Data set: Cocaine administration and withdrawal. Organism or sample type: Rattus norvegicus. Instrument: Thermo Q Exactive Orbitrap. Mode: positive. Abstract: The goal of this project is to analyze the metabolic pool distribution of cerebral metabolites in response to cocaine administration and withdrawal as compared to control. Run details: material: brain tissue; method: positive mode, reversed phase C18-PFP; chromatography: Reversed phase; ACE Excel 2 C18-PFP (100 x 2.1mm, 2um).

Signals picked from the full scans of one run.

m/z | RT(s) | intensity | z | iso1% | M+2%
595.2 | 275 | 1.6e5 | 1 | 40 | -
408.3 | 276 | 2.3e5 | 1 | 29 | 7
606.1 | 276 | 1.3e5 | - | - | -
617.2 | 276 | 1.8e5 | 1 | 32 | -
628.2 | 277 | 1.4e5 | 1 | 28 | -
208.0 | 278 | 1.4e5 | - | - | -
523.7 | 278 | 1.3e5 | - | - | -
223.1 | 279 | 2.0e5 | - | - | -
532.5 | 279 | 1.3e5 | 1 | 47 | -
177.0 | 279 | 1.2e5 | - | - | -
541.4 | 279 | 1.5e5 | - | - | -
550.2 | 280 | 1.6e5 | 1 | 47 | -
567.9 | 281 | 2.1e5 | 1 | 48 | -
573.3 | 281 | 1.2e5 | 1 | 25 | -
576.7 | 281 | 2.3e5 | 1 | 57 | -
585.5 | 282 | 2.3e5 | 1 | 54 | -
594.2 | 282 | 2.0e5 | 1 | 58 | -
603.0 | 283 | 1.9e5 | 1 | 32 | -
611.9 | 283 | 1.6e5 | - | - | -
620.7 | 284 | 2.5e5 | 1 | 52 | -
256.0 | 284 | 8.2e5 | 1 | 16 | 7
239.2 | 284 | 2.9e5 | - | - | -
629.5 | 284 | 1.8e5 | 1 | 47 | -
528.5 | 284 | 1.3e5 | 1 | 33 | -
527.6 | 284 | 1.3e5 | - | - | -
638.3 | 284 | 1.6e5 | - | - | -
549.7 | 285 | 1.8e5 | 1 | 44 | -
647.1 | 285 | 1.5e5 | 1 | 48 | 28
158.2 | 286 | 7.8e5 | 1 | 11 | -
557.8 | 286 | 1.2e5 | 1 | 47 | -
564.2 | 286 | 1.4e5 | 1 | 52 | 13
556.9 | 286 | 1.4e5 | - | - | -
396.1 | 286 | 3.2e5 | 1 | 22 | 8
571.8 | 286 | 1.3e5 | - | - | -
228.2 | 288 | 1.5e5 | 1 | 26 | -
279.1 | 288 | 3.1e5 | 1 | 21 | -
244.2 | 289 | 1.7e5 | - | - | -
225.2 | 293 | 6.3e5 | 1 | 17 | -
186.2 | 294 | 2.0e5 | - | - | -
96.2 | 294 | 1.5e5 | - | - | -
